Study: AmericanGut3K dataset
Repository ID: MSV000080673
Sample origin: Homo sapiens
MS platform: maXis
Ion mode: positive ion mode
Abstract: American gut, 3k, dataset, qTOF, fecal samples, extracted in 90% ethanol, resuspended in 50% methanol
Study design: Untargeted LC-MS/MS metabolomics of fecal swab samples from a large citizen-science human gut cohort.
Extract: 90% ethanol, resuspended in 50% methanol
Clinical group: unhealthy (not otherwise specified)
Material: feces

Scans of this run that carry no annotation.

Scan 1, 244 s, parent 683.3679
Peak m/z, Rel. Int. [%]
178.0853, 22
194.1182, 60
204.0983, 17
266.1014, 100
282.1844, 14
293.1884, 13
303.1713, 40
304.1792, 21
319.1953, 11
329.1843, 11
345.1815, 19
365.2921, 11
391.1868, 55
392.1860, 17
393.1734, 11
595.3356, 15
605.2527, 12
683.3625, 22

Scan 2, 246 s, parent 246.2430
Peak m/z, Rel. Int. [%]
103.0421, 6
106.0827, 9
124.0891, 11
127.1132, 6
205.0401, 8
228.1999, 9
228.2370, 6
234.1428, 13
234.9514, 12
246.2438, 100

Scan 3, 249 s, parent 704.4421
Peak m/z, Rel. Int. [%]
166.0895, 14
177.1104, 19
201.1002, 13
211.1375, 13
228.9617, 12
229.1439, 100
230.1465, 29
255.1611, 12
273.1705, 39
405.2678, 16
436.2161, 15
507.2554, 13
560.1118, 14
618.3283, 12
621.4178, 12
644.0329, 27
687.4178, 15
704.4490, 68

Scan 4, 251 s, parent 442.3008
Peak m/z, Rel. Int. [%]
89.0605, 3
119.1516, 3
143.1071, 100
144.1111, 5
175.0718, 2
187.1355, 3
192.0983, 3
209.1295, 4
226.0523, 3
231.1653, 3
284.1104, 3
403.1524, 3
411.0577, 3
411.2097, 2
423.0535, 3
425.2747, 23
426.2764, 7
440.2132, 3

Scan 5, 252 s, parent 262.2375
Peak m/z, Rel. Int. [%]
122.0796, 15
139.9973, 6
185.1201, 5
200.1758, 6
200.1993, 6
214.2166, 11
215.2154, 18
241.0975, 8
243.1287, 7
250.0804, 8
262.2390, 100

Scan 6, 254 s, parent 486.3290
Peak m/z, Rel. Int. [%]
89.0611, 11
104.1052, 4
143.1073, 100
161.0986, 4
165.0639, 4
177.1141, 4
179.0753, 4
255.2065, 6
275.1837, 8
282.1781, 4
312.1531, 4
347.1924, 4
361.2314, 4
469.3073, 22
470.2974, 9
475.2067, 4
483.9958, 5
486.3282, 26

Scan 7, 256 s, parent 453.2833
Peak m/z, Rel. Int. [%]
95.0484, 10
121.0697, 7
132.1282, 10
133.0911, 10
141.0771, 10
155.0898, 9
176.1222, 8
229.9216, 8
235.1290, 8
272.9368, 8
277.0948, 8
325.9885, 8
331.8481, 9
335.1678, 13
351.2572, 15
434.2545, 11
451.2219, 11
453.2816, 100

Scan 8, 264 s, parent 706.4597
Peak m/z, Rel. Int. [%]
89.0574, 10
133.0871, 34
143.1069, 100
168.1056, 8
231.1637, 9
320.1873, 9
463.2773, 9
524.0394, 9
536.8844, 8
595.0491, 8
595.3311, 9
652.5062, 10
689.4119, 27
694.8288, 8
703.2053, 9
703.2310, 9
704.4092, 14
706.4615, 100

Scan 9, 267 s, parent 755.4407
Peak m/z, Rel. Int. [%]
89.0605, 6
131.0697, 9
143.1075, 14
177.1164, 7
183.1425, 13
303.1537, 8
313.9371, 9
354.1078, 7
385.1058, 7
387.2446, 9
406.2150, 7
410.0977, 9
427.2642, 7
455.0621, 6
578.6005, 10
618.2447, 8
750.3948, 8
755.4427, 100

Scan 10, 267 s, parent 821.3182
Peak m/z, Rel. Int. [%]
89.0597, 18
99.0737, 10
177.1143, 9
194.0560, 11
260.1338, 8
313.1180, 10
386.1015, 10
391.1814, 8
410.2104, 7
430.1310, 11
437.2016, 9
544.9912, 9
651.8762, 9
757.3368, 11
808.3546, 8
818.4472, 9
819.3582, 12
821.3246, 100

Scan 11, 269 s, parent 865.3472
Peak m/z, Rel. Int. [%]
77.0365, 9
133.0857, 8
206.0896, 11
229.1697, 8
306.7714, 8
341.0779, 16
343.0782, 10
364.1947, 9
426.2482, 8
537.9022, 9
571.1785, 8
582.3223, 11
630.3246, 9
646.2431, 9
704.2670, 9
785.3585, 13
839.3489, 9
865.3483, 100

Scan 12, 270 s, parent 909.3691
Peak m/z, Rel. Int. [%]
89.0566, 8
133.0844, 7
177.0583, 9
188.1065, 8
237.0692, 10
303.8730, 11
385.2281, 10
474.1500, 11
479.2440, 10
504.9554, 10
594.2942, 9
614.9383, 8
615.3644, 9
624.1821, 10
771.3492, 9
792.6585, 8
862.4847, 9
909.3657, 100

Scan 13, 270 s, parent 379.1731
Peak m/z, Rel. Int. [%]
111.0908, 9
119.0834, 9
120.0885, 9
135.1146, 6
151.0753, 15
162.1449, 7
165.0950, 7
168.0994, 6
203.1306, 6
319.1590, 9
333.2040, 6
344.2539, 10
357.6908, 8
361.2945, 11
371.9849, 7
377.1763, 7
377.2277, 6
379.1704, 100

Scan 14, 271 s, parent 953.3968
Peak m/z, Rel. Int. [%]
177.1193, 10
218.9985, 15
266.1061, 10
271.2541, 11
307.1762, 13
310.2036, 10
335.6835, 15
360.3150, 10
411.0408, 14
429.1171, 14
513.2751, 11
549.3419, 10
572.2029, 14
714.2732, 15
897.3286, 10
949.4471, 13
951.6166, 14
953.3973, 100

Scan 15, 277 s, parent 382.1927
Peak m/z, Rel. Int. [%]
83.0889, 12
121.0974, 38
125.0185, 8
161.1341, 11
162.0625, 9
179.1412, 9
193.1372, 10
241.9390, 9
261.1505, 19
262.1506, 11
263.1896, 14
283.1967, 9
321.1660, 77
322.1702, 17
323.1454, 13
323.1798, 16
324.1435, 8
382.1945, 100

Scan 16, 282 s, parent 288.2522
Peak m/z, Rel. Int. [%]
87.0473, 8
88.0765, 14
102.0503, 5
179.0253, 7
190.9660, 6
199.1508, 6
214.1292, 6
214.1670, 5
228.2282, 6
229.2427, 5
231.0681, 8
242.2366, 8
249.1038, 15
259.9177, 8
266.1158, 6
279.9384, 6
283.1638, 8
288.2553, 100

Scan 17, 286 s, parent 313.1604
Peak m/z, Rel. Int. [%]
97.0633, 9
107.0834, 13
113.0931, 10
133.1008, 8
134.9958, 6
143.0034, 5
151.1105, 6
171.0151, 7
193.1267, 8
199.1524, 9
207.0081, 5
253.0912, 8
267.0783, 10
268.2659, 8
277.2155, 13
311.1804, 27
313.1635, 100

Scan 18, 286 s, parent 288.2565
Peak m/z, Rel. Int. [%]
79.0551, 5
85.1000, 5
88.0750, 4
120.0638, 4
124.0744, 5
150.1389, 3
153.1271, 5
160.9869, 4
168.0946, 3
229.1060, 3
234.1323, 6
242.2480, 10
243.0441, 3
243.2555, 8
255.0874, 5
257.1064, 4
264.9642, 3
288.2539, 100

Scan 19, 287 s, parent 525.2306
Peak m/z, Rel. Int. [%]
145.0995, 17
177.0051, 7
193.1271, 6
199.1266, 10
204.1475, 8
210.0934, 7
263.1642, 7
269.1518, 6
295.1851, 6
345.1930, 6
405.1816, 14
464.1496, 6
465.2205, 7
466.2097, 13
469.2340, 6
469.3408, 7
509.3413, 7
525.2333, 100

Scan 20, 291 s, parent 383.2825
Peak m/z, Rel. Int. [%]
133.0840, 2
147.1137, 3
171.1380, 100
172.1400, 12
365.2540, 14
366.2599, 3
381.1862, 2

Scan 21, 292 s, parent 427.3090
Peak m/z, Rel. Int. [%]
171.1376, 100
172.1416, 9
409.2784, 12
410.2823, 3

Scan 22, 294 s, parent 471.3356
Peak m/z, Rel. Int. [%]
133.0845, 3
171.1375, 100
172.1410, 10
453.3059, 15
454.3085, 3

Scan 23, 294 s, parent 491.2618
Peak m/z, Rel. Int. [%]
125.0979, 3
150.1271, 4
162.9798, 4
268.1455, 4
313.0543, 3
345.1429, 3
354.2464, 4
355.2385, 3
395.2515, 4
434.2274, 3
437.4471, 4
445.2315, 6
456.2789, 3
473.2713, 3
487.3022, 3
488.4072, 3
489.2695, 53
491.2632, 100

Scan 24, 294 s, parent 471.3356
Peak m/z, Rel. Int. [%]
89.0593, 3
133.0856, 4
171.1375, 100
172.1409, 11
453.3068, 14
454.3129, 3
471.3334, 3

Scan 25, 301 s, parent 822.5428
Peak m/z, Rel. Int. [%]
89.0594, 8
133.0844, 13
171.1375, 100
172.1408, 10
173.1431, 3
177.1103, 4
215.1622, 4
822.5458, 62

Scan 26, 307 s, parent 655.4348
Peak m/z, Rel. Int. [%]
98.9822, 18
147.1134, 9
199.1475, 9
229.1569, 9
269.1757, 9
307.2399, 11
325.2513, 74
326.2509, 13
329.1914, 7
343.1273, 17
353.2471, 27
371.2580, 100
372.2604, 28
389.2682, 63
390.2755, 18
595.2697, 8
653.2755, 14
655.4326, 13

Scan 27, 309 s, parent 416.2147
Peak m/z, Rel. Int. [%]
107.0848, 2
119.0851, 100
120.0881, 11
129.0549, 2
133.0643, 2
135.0795, 15
136.0837, 2
281.1399, 3
416.2146, 3

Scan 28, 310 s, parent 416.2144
Peak m/z, Rel. Int. [%]
119.0850, 100
120.0879, 11
129.0533, 3
133.0637, 2
135.0791, 13
136.0822, 2
281.1375, 3
416.2180, 2

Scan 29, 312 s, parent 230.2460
Peak m/z, Rel. Int. [%]
149.1362, 3
184.2007, 4
194.9320, 4
201.7674, 2
202.2178, 25
203.1696, 2
203.2200, 3
212.1996, 5
212.2361, 2
213.2029, 3
225.8770, 2
230.2469, 100

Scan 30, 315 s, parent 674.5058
Peak m/z, Rel. Int. [%]
89.0629, 27
168.1006, 27
175.1358, 37
197.1506, 36
226.0390, 29
233.1758, 75
255.1916, 31
302.1982, 41
331.2108, 51
357.1467, 51
359.1449, 29
537.3322, 28
557.3115, 26
602.0263, 31
657.4754, 50
671.3890, 27
672.7344, 33
674.4989, 100

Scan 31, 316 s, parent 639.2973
Peak m/z, Rel. Int. [%]
177.1098, 11
199.1486, 50
259.1369, 8
259.1686, 20
313.1861, 9
323.2526, 10
327.2006, 11
345.2096, 10
399.2171, 7
459.2310, 11
461.2245, 15
519.2580, 12
559.2776, 12
579.2786, 10
581.2612, 28
595.1205, 8
626.8522, 9
639.3010, 100

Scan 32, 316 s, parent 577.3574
Peak m/z, Rel. Int. [%]
85.0657, 5
98.9837, 17
161.1334, 9
175.0305, 5
177.1117, 5
253.2175, 5
255.1601, 10
275.1924, 8
339.2423, 7
395.2022, 5
426.1265, 5
511.0352, 6
511.3152, 6
543.6369, 5
558.8620, 6
574.3494, 9
575.3661, 8
577.3518, 100

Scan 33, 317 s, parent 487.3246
Peak m/z, Rel. Int. [%]
81.0706, 13
203.0146, 11
293.2183, 20
305.0077, 11
403.1391, 12
411.2050, 15
413.2501, 16
421.1353, 28
426.1263, 14
428.2240, 12
429.1683, 16
444.1458, 22
446.1592, 24
451.3048, 13
465.1879, 11
485.2740, 11
485.3203, 18
487.3253, 100

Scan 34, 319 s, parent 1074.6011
Peak m/z, Rel. Int. [%]
211.1439, 28
342.1821, 11
363.2402, 11
392.2018, 12
446.1385, 14
461.2519, 16
489.2387, 11
490.2578, 14
588.3110, 31
673.4053, 15
701.3847, 15
763.9191, 12
785.4421, 11
796.4799, 11
880.6450, 13
961.5198, 12
1010.6174, 18
1074.6035, 100

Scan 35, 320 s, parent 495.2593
Peak m/z, Rel. Int. [%]
89.0577, 5
91.0547, 7
95.0837, 7
119.0872, 8
121.1022, 10
133.0954, 9
145.0942, 7
175.1476, 31
235.1731, 8
253.2249, 8
355.2079, 11
358.2851, 12
375.2109, 12
429.1668, 9
435.2309, 15
437.2067, 16
493.2336, 16
495.2615, 100

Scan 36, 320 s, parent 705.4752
Peak m/z, Rel. Int. [%]
133.0987, 7
149.1324, 7
159.1149, 5
175.1500, 5
185.1331, 5
189.1637, 7
195.1413, 5
196.1427, 6
203.1422, 5
227.2005, 5
235.1715, 4
243.2090, 6
339.2642, 15
357.2786, 100
358.2836, 18
375.2882, 12
415.2816, 8
703.4370, 10

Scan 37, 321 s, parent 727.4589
Peak m/z, Rel. Int. [%]
323.2588, 3
357.2798, 8
413.2666, 13
414.2730, 4
415.2809, 100
416.2845, 20
417.2820, 5
433.2971, 13
434.2895, 3
664.3049, 3
665.3079, 3
667.1746, 3
667.2817, 5
693.4771, 2
724.3243, 5
724.4203, 3
725.3367, 7
725.4154, 5

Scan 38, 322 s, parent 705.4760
Peak m/z, Rel. Int. [%]
121.0992, 4
201.1645, 3
221.1573, 3
229.1961, 4
243.2099, 6
247.1709, 4
261.1833, 4
275.1993, 4
337.2499, 10
339.2667, 9
355.2636, 17
356.2665, 6
357.2784, 100
358.2827, 23
359.2859, 4
373.2713, 13
374.2718, 5
375.2850, 6

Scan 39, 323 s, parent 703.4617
Peak m/z, Rel. Int. [%]
85.0618, 11
177.1192, 12
201.1605, 11
215.1817, 9
225.1641, 9
261.1832, 9
269.2084, 17
337.2523, 32
345.2047, 13
355.2645, 100
356.2649, 23
357.1443, 14
357.2790, 100
358.2793, 21
373.2724, 82
374.2817, 11
375.2832, 11
684.4853, 9

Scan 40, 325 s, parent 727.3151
Peak m/z, Rel. Int. [%]
89.0594, 13
171.1404, 10
177.1109, 14
225.1557, 13
283.2055, 12
323.2577, 13
324.2590, 16
361.2203, 11
365.2126, 10
425.2355, 11
427.2115, 16
606.2911, 12
607.2701, 10
665.3199, 25
667.2968, 23
694.0999, 10
725.3344, 85
727.3143, 100

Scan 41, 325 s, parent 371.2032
Peak m/z, Rel. Int. [%]
137.1360, 2
161.1402, 3
162.1078, 3
169.1543, 2
187.0800, 2
191.1516, 3
199.0410, 2
223.1506, 2
281.1204, 2
302.1813, 2
327.2030, 3
337.2471, 3
346.2160, 8
347.2067, 2
349.0051, 5
356.2633, 2
369.2285, 3
371.2029, 100

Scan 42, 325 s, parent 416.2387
Peak m/z, Rel. Int. [%]
107.0802, 6
119.0867, 32
120.9142, 8
121.1019, 6
133.1024, 14
147.1173, 6
175.1488, 100
176.1481, 30
177.1628, 7
237.0771, 8
266.1028, 6
298.7570, 7
339.2025, 7
347.1371, 7
397.3168, 14
413.6870, 6
414.3326, 6
416.2334, 19

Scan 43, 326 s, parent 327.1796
Peak m/z, Rel. Int. [%]
91.0544, 23
93.0673, 12
99.1139, 7
135.0843, 10
185.0264, 8
189.1658, 17
199.0458, 20
223.0789, 10
229.1458, 9
241.1223, 8
251.1936, 10
271.1345, 8
291.0925, 10
295.2042, 8
310.2710, 9
311.1873, 8
311.2813, 8
327.1813, 100

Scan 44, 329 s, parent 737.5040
Peak m/z, Rel. Int. [%]
131.0849, 5
147.0267, 5
194.0095, 5
297.1911, 6
307.1444, 5
357.2254, 5
371.1665, 7
417.2227, 6
423.1730, 6
444.1538, 5
593.8244, 5
628.3226, 5
721.2717, 6
734.3700, 5
734.4863, 6
735.3481, 6
735.4360, 5
737.5062, 100

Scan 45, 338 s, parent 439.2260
Peak m/z, Rel. Int. [%]
80.0566, 4
89.0611, 7
121.0986, 5
133.0860, 10
135.1154, 5
199.1294, 5
199.1682, 63
200.1741, 12
221.1359, 5
231.2110, 5
241.9332, 5
319.1906, 12
320.1903, 4
379.2101, 18
380.2185, 4
433.1875, 4
437.2449, 32
439.2287, 100

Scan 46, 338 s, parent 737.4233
Peak m/z, Rel. Int. [%]
90.0627, 2
121.0663, 2
133.0851, 2
199.1709, 5
210.1413, 2
299.2064, 2
305.0842, 2
429.2564, 2
565.2898, 2
679.4233, 6
680.4238, 3
733.4373, 2
733.4867, 3
734.3602, 3
734.4860, 4
735.4786, 10
735.5456, 2
737.4293, 100

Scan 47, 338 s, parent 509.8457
Peak m/z, Rel. Int. [%]
85.0994, 10
87.0434, 7
89.0584, 31
103.0367, 8
133.0852, 14
139.9175, 7
149.0981, 8
177.1107, 16
191.0964, 7
199.1697, 100
200.1728, 12
227.1982, 12
429.3116, 8
430.3148, 8
468.2945, 54
468.8057, 29
469.3076, 14
501.3438, 8

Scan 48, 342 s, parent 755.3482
Peak m/z, Rel. Int. [%]
177.1154, 13
281.2465, 18
313.2141, 11
513.2845, 20
515.2634, 32
573.2994, 13
575.2859, 18
631.4439, 26
635.2955, 27
663.4254, 14
671.4799, 18
693.3492, 41
695.3319, 35
710.4430, 13
751.4055, 39
752.3899, 44
753.3732, 79
755.3410, 100

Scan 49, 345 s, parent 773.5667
Peak m/z, Rel. Int. [%]
89.0581, 16
115.0744, 8
117.0904, 54
175.1329, 30
233.1439, 14
233.1796, 25
355.2589, 9
407.3019, 14
535.2828, 11
599.1033, 11
661.4298, 9
688.5051, 9
693.4831, 100
694.4816, 52
695.4796, 15
725.3642, 9
770.4073, 12
771.4311, 14

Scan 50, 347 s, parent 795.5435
Peak m/z, Rel. Int. [%]
89.0597, 3
133.0831, 4
171.1330, 2
215.1313, 2
221.1645, 2
509.2731, 2
669.2907, 2
676.4805, 2
693.4706, 4
694.4739, 8
695.4833, 5
696.4819, 3
715.5199, 6
717.5236, 2
775.4706, 3
791.5850, 2
793.4948, 4
795.5470, 100

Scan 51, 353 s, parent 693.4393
Peak m/z, Rel. Int. [%]
133.0816, 7
145.0994, 4
307.1305, 4
435.2595, 4
457.2515, 4
507.2923, 4
613.3425, 5
635.3502, 5
636.3421, 4
637.3278, 8
644.4176, 7
644.9113, 4
645.4068, 6
689.3745, 5
690.4515, 11
691.3746, 5
691.4633, 11
693.4390, 100

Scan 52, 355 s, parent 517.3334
Peak m/z, Rel. Int. [%]
89.0571, 10
95.0880, 8
133.0903, 5
133.0999, 6
144.0816, 6
203.1756, 7
221.1312, 11
258.2493, 6
275.2092, 9
395.2396, 9
466.3293, 6
468.3018, 43
468.7968, 12
469.2961, 9
472.1890, 7
515.2837, 8
515.3325, 7
517.3342, 100

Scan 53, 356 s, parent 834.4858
Peak m/z, Rel. Int. [%]
279.2110, 4
439.2318, 2
719.4918, 5
737.5016, 100
738.5084, 32
739.5065, 7
740.5059, 3
759.5437, 2
779.3826, 3

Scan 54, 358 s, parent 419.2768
Peak m/z, Rel. Int. [%]
85.0662, 5
89.0560, 4
91.0556, 4
110.0721, 3
120.0799, 4
133.0828, 4
136.1243, 5
161.1332, 5
179.1755, 7
195.1769, 4
223.1401, 6
240.9793, 4
265.2470, 5
276.9932, 6
357.2213, 6
358.9289, 4
417.2933, 5
419.2774, 100

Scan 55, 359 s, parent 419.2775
Peak m/z, Rel. Int. [%]
107.0855, 5
110.0726, 7
131.0857, 5
135.1169, 6
136.1249, 7
141.0917, 8
156.0746, 12
195.0338, 6
213.1514, 6
227.1941, 6
294.9998, 5
297.2170, 6
312.2678, 7
382.3026, 6
386.0497, 6
399.3514, 5
415.1857, 8
419.2745, 100

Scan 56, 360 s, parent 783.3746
Peak m/z, Rel. Int. [%]
177.1115, 12
385.1808, 12
481.2921, 11
483.2908, 11
541.3157, 24
543.3003, 17
557.3595, 10
602.3406, 12
603.3116, 11
663.3472, 13
721.3622, 15
723.3651, 31
779.3774, 17
779.4342, 10
779.5159, 10
780.4061, 30
781.3940, 100
783.3763, 79

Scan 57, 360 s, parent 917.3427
Peak m/z, Rel. Int. [%]
117.0883, 6
129.0700, 5
149.0227, 27
193.0480, 17
288.1811, 5
297.2265, 5
344.3107, 6
385.0852, 6
577.1340, 100
578.0545, 4
578.1380, 35
579.1323, 8
820.5150, 4
820.5969, 14
825.5543, 28
826.5637, 5
857.3993, 5
913.4904, 6

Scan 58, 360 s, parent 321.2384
Peak m/z, Rel. Int. [%]
91.0513, 7
93.0670, 6
101.0601, 6
111.1139, 9
125.1340, 12
149.0928, 7
153.1252, 6
169.1220, 7
177.0563, 8
185.1093, 8
227.0529, 8
243.1619, 8
260.1393, 10
263.2335, 12
281.2422, 12
310.7066, 9
319.2182, 7
321.2416, 100

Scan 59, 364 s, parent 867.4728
Peak m/z, Rel. Int. [%]
89.0592, 8
177.1134, 6
200.1540, 5
221.1354, 5
688.3719, 5
747.5201, 8
748.5294, 9
765.5333, 7
766.5352, 15
767.5475, 10
787.5865, 8
788.5760, 6
807.4165, 7
809.4023, 7
864.5605, 6
865.4158, 15
865.5408, 5
867.4731, 100

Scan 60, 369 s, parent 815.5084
Peak m/z, Rel. Int. [%]
87.0438, 4
89.0591, 22
121.0648, 4
133.0851, 24
175.0953, 4
177.1123, 15
199.1257, 4
221.1373, 4
227.2005, 100
228.2039, 14
247.2053, 7
265.1632, 4
291.2296, 6
309.1906, 3
407.2106, 3
811.5347, 5
813.0128, 32
813.5145, 30

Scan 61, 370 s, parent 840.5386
Peak m/z, Rel. Int. [%]
89.0595, 2
133.0844, 2
227.1995, 2
228.2039, 3
639.3550, 2
836.5840, 2
837.5030, 9
838.0047, 8
838.5101, 4
839.0048, 2
840.5381, 100

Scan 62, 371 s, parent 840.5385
Peak m/z, Rel. Int. [%]
89.0596, 1
133.0865, 1
227.2010, 3
228.2030, 2
639.3547, 2
836.5875, 1
837.5007, 3
837.5877, 1
838.0038, 3
838.5043, 2
840.5390, 100

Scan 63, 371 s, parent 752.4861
Peak m/z, Rel. Int. [%]
89.0597, 2
133.0858, 2
177.1116, 2
227.2009, 1
551.3044, 3
749.4506, 3
749.9555, 2
752.4865, 100

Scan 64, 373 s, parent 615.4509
Peak m/z, Rel. Int. [%]
89.0594, 5
133.0854, 5
177.1112, 2
227.2004, 100
228.2036, 15
597.4232, 10
598.4227, 4
615.4496, 12

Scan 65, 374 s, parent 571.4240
Peak m/z, Rel. Int. [%]
89.0597, 4
133.0857, 5
227.2005, 100
228.2039, 16
553.3941, 12
554.3962, 4
571.4244, 7

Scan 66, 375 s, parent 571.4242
Peak m/z, Rel. Int. [%]
89.0597, 4
133.0854, 4
177.1119, 2
227.2005, 100
228.2038, 15
553.3950, 13
554.3994, 4
571.4233, 8

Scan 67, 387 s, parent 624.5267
Peak m/z, Rel. Int. [%]
323.2555, 100
324.2589, 19
325.2605, 2
540.0083, 5
558.0143, 2
622.0290, 95

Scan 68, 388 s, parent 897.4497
Peak m/z, Rel. Int. [%]
147.1125, 4
185.1342, 4
478.3039, 5
596.3612, 4
597.3408, 8
655.3817, 6
657.3632, 17
717.3812, 5
777.4162, 10
835.4434, 9
836.4550, 5
837.4177, 20
838.4254, 12
893.4485, 4
893.5688, 10
894.5707, 5
895.4669, 34
897.4476, 100

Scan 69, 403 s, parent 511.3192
Peak m/z, Rel. Int. [%]
89.0594, 8
117.0901, 3
133.0841, 9
144.0793, 4
166.0910, 2
175.1336, 2
177.1110, 8
188.1030, 2
211.2063, 3
221.1405, 5
227.1999, 59
228.2032, 9
255.2316, 64
256.2341, 10
500.3275, 5
500.8267, 3
509.3121, 3
511.3185, 100

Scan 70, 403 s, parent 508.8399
Peak m/z, Rel. Int. [%]
89.0583, 9
133.0853, 11
177.1107, 2
188.1013, 2
199.0913, 2
211.2044, 5
227.2004, 85
228.2039, 10
243.1598, 2
255.2320, 100
256.2354, 14
387.2530, 2
449.2857, 2
465.3374, 4
500.8308, 3
501.3341, 3
507.2955, 11
508.8454, 3

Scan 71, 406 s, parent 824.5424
Peak m/z, Rel. Int. [%]
255.2306, 3
256.2347, 3
595.3365, 2
820.5872, 2
824.5433, 100

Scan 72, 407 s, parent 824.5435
Peak m/z, Rel. Int. [%]
255.2319, 2
256.2350, 2
595.3295, 3
820.5902, 2
821.5984, 1
824.5438, 100

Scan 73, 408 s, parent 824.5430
Peak m/z, Rel. Int. [%]
255.2304, 3
256.2342, 2
595.3273, 3
596.3367, 1
820.5886, 3
824.5439, 100

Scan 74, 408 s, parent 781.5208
Peak m/z, Rel. Int. [%]
779.5142, 100
781.5206, 11
